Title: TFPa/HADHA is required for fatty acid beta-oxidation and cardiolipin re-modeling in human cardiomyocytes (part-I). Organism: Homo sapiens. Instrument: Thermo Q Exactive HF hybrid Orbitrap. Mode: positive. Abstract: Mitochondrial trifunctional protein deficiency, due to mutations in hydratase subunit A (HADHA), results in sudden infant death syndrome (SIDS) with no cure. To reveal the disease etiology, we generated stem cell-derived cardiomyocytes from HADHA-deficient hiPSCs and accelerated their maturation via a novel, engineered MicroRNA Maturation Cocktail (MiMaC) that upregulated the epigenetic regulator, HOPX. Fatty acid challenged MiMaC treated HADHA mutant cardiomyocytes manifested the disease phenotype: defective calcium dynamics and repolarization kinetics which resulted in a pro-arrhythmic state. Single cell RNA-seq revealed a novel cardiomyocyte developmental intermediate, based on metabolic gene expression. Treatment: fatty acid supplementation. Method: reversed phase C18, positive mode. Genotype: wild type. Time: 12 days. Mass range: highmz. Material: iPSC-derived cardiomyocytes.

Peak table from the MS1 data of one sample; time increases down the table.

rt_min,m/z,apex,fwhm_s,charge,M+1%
11.12,1946.449,5.3e4,4,1,84
11.13,1817.647,2.7e5,4,1,138
11.13,1829.527,1.4e5,4,1,87
11.13,1274.049,1.4e5,6,-,-
11.13,1805.607,1.4e5,3,-,-
11.13,1786.541,1.1e5,4,1,108
11.13,1760.529,1.0e5,5,-,-
11.13,1843.661,9.4e4,3,1,110
11.13,1762.533,9.2e4,4,1,46
11.13,1861.470,5.7e4,4,-,-
11.13,1863.465,5.7e4,4,1,64
11.13,1839.575,5.3e4,4,1,63
11.13,1886.482,5.1e4,4,-,-
11.13,1912.505,4.1e4,4,1,128
11.13,1697.561,3.7e4,5,1,42
11.14,1848.616,2.7e5,4,1,133
11.14,1700.530,2.3e5,3,1,128
11.14,1674.513,1.3e5,3,1,107
11.14,1300.065,1.1e5,7,1,88
11.14,1874.634,7.7e4,8,-,-
11.14,1914.507,6.1e4,4,1,85
11.14,1854.540,5.7e4,4,1,163
11.14,1726.546,2.3e5,4,1,130
11.14,1845.671,6.5e4,4,-,-
11.15,1804.599,7.0e4,2,-,-
11.15,1875.638,8.8e4,4,1,68
11.16,1831.615,5.1e4,8,1,71
11.17,1562.405,7.3e4,3,1,120
11.17,1536.388,4.1e4,3,1,103
11.18,1588.421,1.0e5,3,1,116
11.18,1614.437,9.9e4,2,-,-
11.18,1615.440,1.1e5,3,1,62
11.18,1518.377,3.7e4,2,1,109
11.19,1544.394,4.9e4,2,1,101
11.19,1406.269,3.2e5,3,1,105
11.19,1354.238,1.3e5,3,1,103
11.19,1349.283,4.9e4,3,1,111
11.19,1640.451,4.5e4,4,-,-
11.20,1331.232,3.9e4,4,-,-
11.21,1328.222,2.6e5,3,1,94
